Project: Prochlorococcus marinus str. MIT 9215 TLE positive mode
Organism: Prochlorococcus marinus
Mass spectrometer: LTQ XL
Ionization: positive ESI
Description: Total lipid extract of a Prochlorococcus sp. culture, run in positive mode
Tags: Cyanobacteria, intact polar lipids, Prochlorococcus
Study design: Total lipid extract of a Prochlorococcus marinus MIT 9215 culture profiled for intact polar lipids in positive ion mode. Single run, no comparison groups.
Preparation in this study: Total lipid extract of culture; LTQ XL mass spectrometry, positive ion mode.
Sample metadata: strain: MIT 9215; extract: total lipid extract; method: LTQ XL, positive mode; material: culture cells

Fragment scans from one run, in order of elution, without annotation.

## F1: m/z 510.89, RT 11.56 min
| m/z | rel. int. |
|---|---|
| 493.535 | 100 |
| 283.092 | 97 |
| 285.166 | 56 |
| 492.439 | 39 |
| 209.109 | 18 |
| 436.368 | 16 |
| 418.305 | 15 |
| 211.167 | 9 |
| 191.006 | 8 |
| 227.052 | 6 |
| 286.299 | 5 |
| 229.289 | 5 |
| 281.205 | 4 |
| 266.117 | 4 |
| 417.067 | 4 |
| 218.143 | 4 |
| 237.054 | 3 |

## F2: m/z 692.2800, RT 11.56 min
| m/z | rel. int. |
|---|---|
| 511.927 | 100 |
| 285.252 | 48 |
| 286.231 | 36 |
| 467.278 | 25 |
| 283.192 | 23 |
| 494.457 | 22 |
| 284.229 | 18 |
| 469.428 | 10 |
| 657.357 | 6 |
| 465.303 | 6 |
| 673.330 | 6 |
| 674.050 | 5 |
| 656.496 | 5 |
| 493.404 | 4 |

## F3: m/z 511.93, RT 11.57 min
| m/z | rel. int. |
|---|---|
| 283.292 | 100 |
| 494.558 | 89 |
| 285.231 | 68 |
| 284.306 | 60 |
| 286.349 | 52 |
| 493.438 | 27 |
| 209.170 | 20 |
| 210.955 | 20 |
| 211.946 | 7 |
| 230.165 | 7 |
| 257.297 | 6 |

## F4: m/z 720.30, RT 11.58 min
| m/z | rel. int. |
|---|---|
| 540.135 | 100 |
| 285.206 | 77 |
| 311.309 | 55 |
| 286.264 | 45 |
| 469.391 | 45 |
| 539.134 | 45 |
| 312.292 | 33 |
| 522.509 | 30 |
| 493.301 | 24 |
| 467.295 | 22 |
| 521.474 | 12 |
| 701.912 | 7 |
| 538.400 | 5 |
| 684.475 | 4 |
| 468.385 | 4 |
| 495.363 | 4 |
| 701.242 | 3 |

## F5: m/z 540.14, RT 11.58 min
| m/z | rel. int. |
|---|---|
| 285.221 | 100 |
| 311.242 | 84 |
| 522.543 | 66 |
| 521.527 | 40 |
| 312.347 | 33 |
| 286.276 | 22 |
| 229.192 | 14 |
| 211.209 | 10 |
| 238.235 | 5 |
| 219.071 | 5 |
| 255.100 | 5 |
| 237.135 | 5 |
| 447.711 | 3 |
| 283.346 | 3 |

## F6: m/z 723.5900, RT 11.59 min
| m/z | rel. int. |
|---|---|
| 469.310 | 100 |
| 495.323 | 35 |
| 470.339 | 26 |
| 496.298 | 9 |
| 494.465 | 6 |

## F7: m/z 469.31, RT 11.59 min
| m/z | rel. int. |
|---|---|
| 243.140 | 100 |
| 185.068 | 91 |
| 241.062 | 79 |
| 203.053 | 20 |
| 244.152 | 18 |
| 259.223 | 17 |
| 333.269 | 15 |
| 413.412 | 15 |
| 186.091 | 13 |
| 367.233 | 5 |
| 307.120 | 4 |
| 326.352 | 4 |
| 377.136 | 3 |

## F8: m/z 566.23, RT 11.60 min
| m/z | rel. int. |
|---|---|
| 547.464 | 100 |
| 548.462 | 61 |
| 505.379 | 42 |
| 549.244 | 35 |
| 531.362 | 33 |
| 417.261 | 32 |
| 506.314 | 31 |
| 509.293 | 30 |
| 507.357 | 24 |
| 519.406 | 20 |
| 523.303 | 20 |
| 550.220 | 20 |
| 520.447 | 19 |
| 537.155 | 18 |
| 359.292 | 17 |
| 480.335 | 17 |
| 539.562 | 16 |
| 508.271 | 16 |
| 534.314 | 15 |
| 492.289 | 14 |
| 311.384 | 14 |
| 529.564 | 14 |
| 504.651 | 14 |
| 533.243 | 13 |
| 521.337 | 12 |
| 481.214 | 11 |
| 510.278 | 11 |
| 535.403 | 10 |
| 371.421 | 10 |
| 453.204 | 9 |
| 552.213 | 9 |
| 538.335 | 9 |
| 418.334 | 9 |
| 187.052 | 8 |
| 551.357 | 8 |
| 522.305 | 8 |

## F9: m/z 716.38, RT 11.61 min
| m/z | rel. int. |
|---|---|
| 285.169 | 100 |
| 537.238 | 57 |
| 309.240 | 38 |
| 519.528 | 31 |
| 536.412 | 23 |
| 518.582 | 14 |
| 283.199 | 11 |
| 311.368 | 9 |
| 535.527 | 7 |
| 681.578 | 7 |
| 517.541 | 5 |
| 310.284 | 3 |

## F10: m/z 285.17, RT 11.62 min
| m/z | rel. int. |
|---|---|
| 229.161 | 100 |
| 95.037 | 69 |
| 109.041 | 44 |
| 211.264 | 29 |
| 80.980 | 27 |
| 137.092 | 15 |
| 107.061 | 15 |
| 123.018 | 13 |
| 102.892 | 7 |
| 84.936 | 6 |
| 190.926 | 6 |
| 172.861 | 6 |
| 88.909 | 5 |
| 90.947 | 5 |
| 136.134 | 5 |

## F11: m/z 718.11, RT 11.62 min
| m/z | rel. int. |
|---|---|
| 285.275 | 100 |
| 537.266 | 40 |
| 309.242 | 33 |
| 538.289 | 32 |
| 539.192 | 25 |
| 311.260 | 23 |
| 286.284 | 22 |
| 519.456 | 19 |
| 520.495 | 15 |
| 310.312 | 13 |
| 521.562 | 10 |
| 283.162 | 8 |
| 536.537 | 7 |
| 467.314 | 6 |
| 682.457 | 6 |
| 681.476 | 5 |
| 699.215 | 5 |
| 698.405 | 4 |
| 700.239 | 4 |

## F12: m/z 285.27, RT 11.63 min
| m/z | rel. int. |
|---|---|
| 229.144 | 100 |
| 95.009 | 65 |
| 211.138 | 45 |
| 108.995 | 42 |
| 122.996 | 40 |
| 137.175 | 21 |
| 80.933 | 21 |
| 111.044 | 19 |
| 97.051 | 13 |
| 103.050 | 9 |
| 89.044 | 8 |
| 82.967 | 8 |
| 138.026 | 6 |
| 193.250 | 6 |
| 136.166 | 6 |
| 110.001 | 6 |
| 96.085 | 5 |
| 85.046 | 5 |
| 79.009 | 5 |
| 124.031 | 4 |
| 103.998 | 3 |
| 121.126 | 3 |

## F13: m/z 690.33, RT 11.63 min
| m/z | rel. int. |
|---|---|
| 285.229 | 100 |
| 511.100 | 86 |
| 283.171 | 58 |
| 493.481 | 34 |
| 510.187 | 25 |
| 672.516 | 8 |
| 284.255 | 7 |
| 509.340 | 6 |
| 286.303 | 5 |
| 655.353 | 5 |
| 467.433 | 5 |
| 492.542 | 5 |
| 673.274 | 5 |
| 281.349 | 3 |
| 671.488 | 3 |

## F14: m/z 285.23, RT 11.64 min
| m/z | rel. int. |
|---|---|
| 229.232 | 100 |
| 95.000 | 58 |
| 211.106 | 53 |
| 109.024 | 50 |
| 122.958 | 36 |
| 137.129 | 24 |
| 110.980 | 22 |
| 96.932 | 15 |
| 80.904 | 15 |
| 102.985 | 14 |
| 82.971 | 9 |
| 85.038 | 9 |
| 89.044 | 9 |
| 173.021 | 5 |
| 151.147 | 5 |
| 98.953 | 4 |
| 121.114 | 3 |

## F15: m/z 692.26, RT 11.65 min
| m/z | rel. int. |
|---|---|
| 512.144 | 100 |
| 285.242 | 66 |
| 286.210 | 55 |
| 467.337 | 46 |
| 511.277 | 40 |
| 283.218 | 35 |
| 494.476 | 30 |
| 284.217 | 27 |
| 469.403 | 18 |
| 673.804 | 14 |
| 465.289 | 12 |
| 657.357 | 10 |
| 493.421 | 7 |
| 656.504 | 7 |
| 510.365 | 4 |
| 672.750 | 3 |

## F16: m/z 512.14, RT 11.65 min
| m/z | rel. int. |
|---|---|
| 494.514 | 100 |
| 285.279 | 68 |
| 283.325 | 54 |
| 284.262 | 52 |
| 286.233 | 47 |
| 493.401 | 18 |
| 230.288 | 11 |
| 211.147 | 10 |
| 191.220 | 8 |
| 227.266 | 5 |
| 210.212 | 4 |
| 209.044 | 3 |

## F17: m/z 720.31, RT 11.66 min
| m/z | rel. int. |
|---|---|
| 540.084 | 100 |
| 285.234 | 78 |
| 539.106 | 54 |
| 311.260 | 52 |
| 469.292 | 47 |
| 286.280 | 44 |
| 312.225 | 37 |
| 522.531 | 31 |
| 493.417 | 23 |
| 467.303 | 22 |
| 521.529 | 13 |
| 701.138 | 7 |
| 684.501 | 6 |
| 701.930 | 6 |
| 468.384 | 3 |

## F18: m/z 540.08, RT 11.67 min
| m/z | rel. int. |
|---|---|
| 522.487 | 100 |
| 311.230 | 71 |
| 312.286 | 71 |
| 285.332 | 62 |
| 521.540 | 59 |
| 286.220 | 34 |
| 229.241 | 24 |
| 211.084 | 19 |
| 230.289 | 12 |
| 238.230 | 12 |
| 255.228 | 11 |
| 237.152 | 10 |
| 219.243 | 5 |

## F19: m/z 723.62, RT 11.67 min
| m/z | rel. int. |
|---|---|
| 469.254 | 100 |
| 495.339 | 33 |
| 470.314 | 27 |
| 496.323 | 9 |

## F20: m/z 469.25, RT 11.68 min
| m/z | rel. int. |
|---|---|
| 243.127 | 100 |
| 241.148 | 74 |
| 185.059 | 72 |
| 203.062 | 43 |
| 242.106 | 16 |
| 259.007 | 15 |
| 244.031 | 13 |
| 413.489 | 10 |
| 396.283 | 10 |
| 333.371 | 6 |
| 308.326 | 5 |
| 186.178 | 4 |

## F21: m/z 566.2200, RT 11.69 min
| m/z | rel. int. |
|---|---|
| 547.415 | 100 |
| 548.428 | 72 |
| 531.423 | 69 |
| 549.300 | 45 |
| 359.230 | 40 |
| 505.337 | 38 |
| 506.421 | 36 |
| 509.297 | 31 |
| 507.383 | 29 |
| 510.299 | 25 |
| 520.338 | 22 |
| 481.279 | 19 |
| 537.318 | 19 |
| 417.294 | 16 |
| 479.830 | 15 |
| 493.293 | 15 |
| 534.507 | 14 |
| 519.263 | 14 |
| 535.338 | 13 |
| 492.327 | 12 |
| 530.434 | 11 |
| 529.550 | 9 |
| 523.341 | 9 |
| 521.472 | 9 |
| 421.321 | 9 |
| 533.227 | 9 |
| 564.700 | 9 |
| 313.227 | 9 |
| 482.253 | 9 |
| 550.482 | 8 |
| 310.220 | 8 |
| 508.300 | 8 |
| 552.468 | 8 |
| 305.307 | 7 |
| 453.249 | 7 |
| 331.317 | 7 |

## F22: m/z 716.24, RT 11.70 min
| m/z | rel. int. |
|---|---|
| 285.263 | 100 |
| 536.462 | 66 |
| 309.228 | 58 |
| 537.417 | 52 |
| 518.468 | 45 |
| 519.559 | 37 |
| 283.259 | 16 |
| 535.339 | 13 |
| 681.467 | 12 |
| 311.318 | 11 |
| 697.354 | 7 |
| 698.418 | 6 |
| 517.525 | 6 |
| 699.265 | 6 |
| 310.237 | 4 |
| 465.284 | 3 |
| 680.367 | 3 |

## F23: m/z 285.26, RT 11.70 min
| m/z | rel. int. |
|---|---|
| 229.226 | 100 |
| 211.143 | 57 |
| 109.048 | 55 |
| 95.017 | 45 |
| 123.004 | 34 |
| 137.061 | 33 |
| 97.044 | 25 |
| 111.103 | 24 |
| 80.978 | 20 |
| 191.209 | 18 |
| 131.071 | 14 |
| 83.006 | 12 |
| 136.097 | 9 |
| 193.112 | 8 |
| 112.870 | 7 |
| 96.089 | 6 |
| 151.132 | 4 |
| 78.990 | 4 |
| 117.004 | 4 |
| 145.091 | 4 |

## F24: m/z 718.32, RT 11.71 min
| m/z | rel. int. |
|---|---|
| 285.215 | 100 |
| 539.160 | 71 |
| 311.261 | 56 |
| 521.487 | 32 |
| 538.267 | 27 |
| 286.233 | 17 |
| 520.524 | 10 |
| 310.352 | 9 |
| 309.244 | 7 |
| 537.200 | 7 |
| 467.281 | 4 |
| 519.467 | 3 |
| 700.338 | 3 |
| 683.481 | 3 |

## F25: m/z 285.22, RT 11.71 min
| m/z | rel. int. |
|---|---|
| 229.261 | 100 |
| 95.012 | 76 |
| 211.027 | 65 |
| 109.052 | 47 |
| 80.937 | 42 |
| 122.907 | 40 |
| 137.087 | 40 |
| 111.024 | 25 |
| 97.018 | 25 |
| 103.029 | 18 |
| 230.166 | 17 |
| 84.960 | 13 |
| 193.102 | 9 |
| 83.038 | 9 |
| 211.915 | 8 |
| 92.986 | 6 |
| 88.949 | 5 |
| 135.061 | 5 |
| 173.074 | 4 |
| 151.091 | 4 |
| 186.994 | 4 |

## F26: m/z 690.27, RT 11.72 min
| m/z | rel. int. |
|---|---|
| 285.262 | 100 |
| 511.228 | 76 |
| 283.286 | 59 |
| 510.413 | 44 |
| 493.488 | 37 |
| 672.774 | 9 |
| 284.350 | 7 |
| 492.410 | 6 |
| 286.339 | 6 |
| 671.774 | 6 |
| 509.268 | 5 |
| 467.199 | 5 |
| 465.362 | 4 |
| 282.265 | 3 |
| 655.512 | 3 |

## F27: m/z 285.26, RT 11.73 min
| m/z | rel. int. |
|---|---|
| 229.218 | 100 |
| 109.094 | 82 |
| 94.998 | 67 |
| 123.091 | 53 |
| 211.131 | 47 |
| 97.099 | 29 |
| 193.211 | 20 |
| 111.022 | 20 |
| 230.286 | 18 |
| 137.134 | 17 |
| 80.988 | 15 |
| 116.999 | 14 |
| 79.035 | 13 |
| 103.007 | 13 |
| 84.899 | 10 |
| 82.977 | 10 |
| 113.062 | 9 |
| 151.148 | 8 |
| 186.977 | 8 |
| 149.140 | 7 |
| 136.102 | 6 |
| 135.117 | 6 |
| 191.197 | 5 |
| 150.124 | 4 |
| 121.052 | 4 |
| 129.164 | 4 |
| 89.048 | 4 |
| 99.081 | 3 |
| 159.095 | 3 |
| 110.006 | 3 |
| 143.151 | 3 |

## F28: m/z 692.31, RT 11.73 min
| m/z | rel. int. |
|---|---|
| 512.281 | 100 |
| 285.254 | 66 |
| 286.254 | 50 |
| 467.316 | 34 |
| 284.351 | 32 |
| 283.179 | 32 |
| 511.338 | 32 |
| 494.470 | 27 |
| 673.785 | 18 |
| 469.341 | 18 |
| 657.346 | 18 |
| 465.270 | 9 |
| 493.433 | 8 |
| 656.517 | 7 |
| 510.656 | 6 |
| 495.438 | 4 |
| 441.388 | 3 |

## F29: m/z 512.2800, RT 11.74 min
| m/z | rel. int. |
|---|---|
| 494.511 | 100 |
| 286.281 | 58 |
| 283.200 | 52 |
| 285.199 | 48 |
| 284.261 | 42 |
| 211.149 | 22 |
| 493.350 | 21 |
| 230.239 | 13 |
| 209.248 | 13 |
| 227.054 | 11 |
| 265.110 | 7 |
| 229.249 | 6 |
| 401.698 | 5 |
| 152.195 | 4 |

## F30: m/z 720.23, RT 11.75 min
| m/z | rel. int. |
|---|---|
| 540.114 | 100 |
| 285.209 | 87 |
| 539.120 | 84 |
| 311.258 | 67 |
| 286.330 | 47 |
| 469.345 | 38 |
| 312.279 | 38 |
| 522.507 | 28 |
| 493.398 | 24 |
| 467.413 | 23 |
| 521.507 | 22 |
| 538.384 | 8 |
| 700.982 | 7 |
| 684.433 | 6 |
| 700.244 | 6 |
| 468.496 | 5 |
| 701.803 | 5 |
| 683.374 | 4 |

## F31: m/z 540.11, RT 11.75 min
| m/z | rel. int. |
|---|---|
| 311.265 | 100 |
| 285.310 | 63 |
| 521.520 | 49 |
| 522.550 | 41 |
| 312.252 | 21 |
| 286.291 | 21 |
| 211.118 | 14 |
| 229.241 | 13 |
| 237.147 | 10 |
| 255.175 | 7 |
| 219.196 | 4 |
| 220.280 | 4 |

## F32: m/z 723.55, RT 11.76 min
| m/z | rel. int. |
|---|---|
| 469.271 | 100 |
| 495.330 | 32 |
| 470.291 | 26 |
| 496.351 | 8 |
| 663.421 | 3 |
| 494.350 | 3 |

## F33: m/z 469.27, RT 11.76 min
| m/z | rel. int. |
|---|---|
| 243.130 | 100 |
| 185.010 | 65 |
| 241.088 | 58 |
| 203.110 | 25 |
| 243.982 | 12 |
| 242.048 | 8 |
| 377.234 | 8 |
| 259.154 | 5 |
| 172.877 | 5 |

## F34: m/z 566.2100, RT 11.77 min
| m/z | rel. int. |
|---|---|
| 531.518 | 100 |
| 547.401 | 81 |
| 548.394 | 50 |
| 549.297 | 44 |
| 506.276 | 38 |
| 505.344 | 35 |
| 530.818 | 32 |
| 359.119 | 28 |
| 507.108 | 28 |
| 417.292 | 26 |
| 508.270 | 25 |
| 503.050 | 25 |
| 520.420 | 24 |
| 523.471 | 23 |
| 534.370 | 22 |
| 537.385 | 20 |
| 509.308 | 19 |
| 522.774 | 17 |
| 281.272 | 17 |
| 519.353 | 16 |
| 504.290 | 16 |
| 525.261 | 16 |
| 482.257 | 16 |
| 371.052 | 15 |
| 449.376 | 14 |
| 309.328 | 13 |
| 379.271 | 13 |
| 305.261 | 12 |
| 533.276 | 12 |
| 355.367 | 12 |
| 481.316 | 12 |
| 474.492 | 12 |
| 551.376 | 11 |
| 535.630 | 11 |
| 521.409 | 11 |
| 510.238 | 10 |

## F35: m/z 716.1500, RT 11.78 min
| m/z | rel. int. |
|---|---|
| 285.215 | 100 |
| 536.475 | 56 |
| 309.307 | 48 |
| 537.397 | 38 |
| 518.511 | 33 |
| 519.502 | 30 |
| 535.379 | 23 |
| 517.558 | 19 |
| 283.256 | 18 |
| 311.319 | 9 |
| 310.276 | 9 |
| 697.217 | 7 |
| 681.554 | 7 |
| 683.202 | 6 |
| 284.266 | 6 |
| 698.271 | 6 |
| 680.435 | 5 |
| 623.767 | 3 |
| 663.440 | 3 |
| 465.332 | 3 |

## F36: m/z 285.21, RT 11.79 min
| m/z | rel. int. |
|---|---|
| 229.175 | 100 |
| 108.985 | 71 |
| 94.992 | 60 |
| 211.183 | 41 |
| 111.072 | 21 |
| 120.945 | 21 |
| 136.953 | 18 |
| 173.082 | 16 |
| 79.083 | 12 |
| 81.000 | 11 |
| 98.993 | 11 |
| 96.877 | 10 |
| 191.195 | 10 |
| 139.093 | 9 |
| 135.063 | 7 |
| 123.083 | 5 |
| 135.995 | 4 |
| 131.003 | 4 |

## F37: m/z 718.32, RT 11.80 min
| m/z | rel. int. |
|---|---|
| 285.240 | 100 |
| 539.180 | 81 |
| 311.289 | 66 |
| 521.564 | 36 |
| 538.274 | 24 |
| 286.237 | 15 |
| 520.511 | 9 |
| 309.237 | 8 |
| 537.185 | 7 |
| 310.257 | 7 |
| 700.431 | 7 |
| 683.593 | 6 |
| 467.395 | 4 |
| 519.580 | 3 |
| 682.335 | 3 |

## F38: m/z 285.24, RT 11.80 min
| m/z | rel. int. |
|---|---|
| 229.162 | 100 |
| 94.992 | 84 |
| 211.169 | 40 |
| 97.071 | 38 |
| 80.964 | 35 |
| 122.946 | 34 |
| 109.055 | 34 |
| 111.033 | 32 |
| 136.991 | 27 |
| 102.915 | 15 |
| 230.203 | 14 |
| 193.222 | 13 |
| 85.017 | 12 |
| 83.003 | 12 |
| 117.118 | 10 |
| 212.271 | 9 |
| 159.108 | 8 |
| 95.929 | 6 |
| 123.980 | 6 |
| 98.954 | 5 |
| 89.042 | 5 |
| 150.995 | 4 |
| 191.155 | 3 |

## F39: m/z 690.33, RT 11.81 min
| m/z | rel. int. |
|---|---|
| 285.203 | 100 |
| 511.298 | 71 |
| 283.232 | 61 |
| 510.519 | 35 |
| 493.554 | 31 |
| 672.914 | 10 |
| 492.668 | 7 |
| 467.356 | 5 |
| 509.359 | 5 |
| 671.424 | 5 |
| 286.341 | 5 |
| 655.512 | 5 |
| 281.209 | 3 |
| 657.232 | 3 |
| 465.262 | 3 |

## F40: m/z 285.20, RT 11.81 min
| m/z | rel. int. |
|---|---|
| 229.209 | 100 |
| 95.032 | 59 |
| 123.024 | 47 |
| 108.996 | 47 |
| 81.041 | 34 |
| 96.993 | 33 |
| 211.170 | 29 |
| 137.039 | 20 |
| 111.074 | 16 |
| 84.978 | 15 |
| 82.946 | 10 |
| 103.023 | 8 |
| 121.161 | 8 |
| 230.258 | 7 |
| 243.904 | 7 |
| 151.045 | 6 |
| 117.085 | 6 |
| 131.121 | 5 |
| 100.936 | 4 |
| 112.096 | 4 |
| 139.105 | 4 |
| 191.081 | 4 |
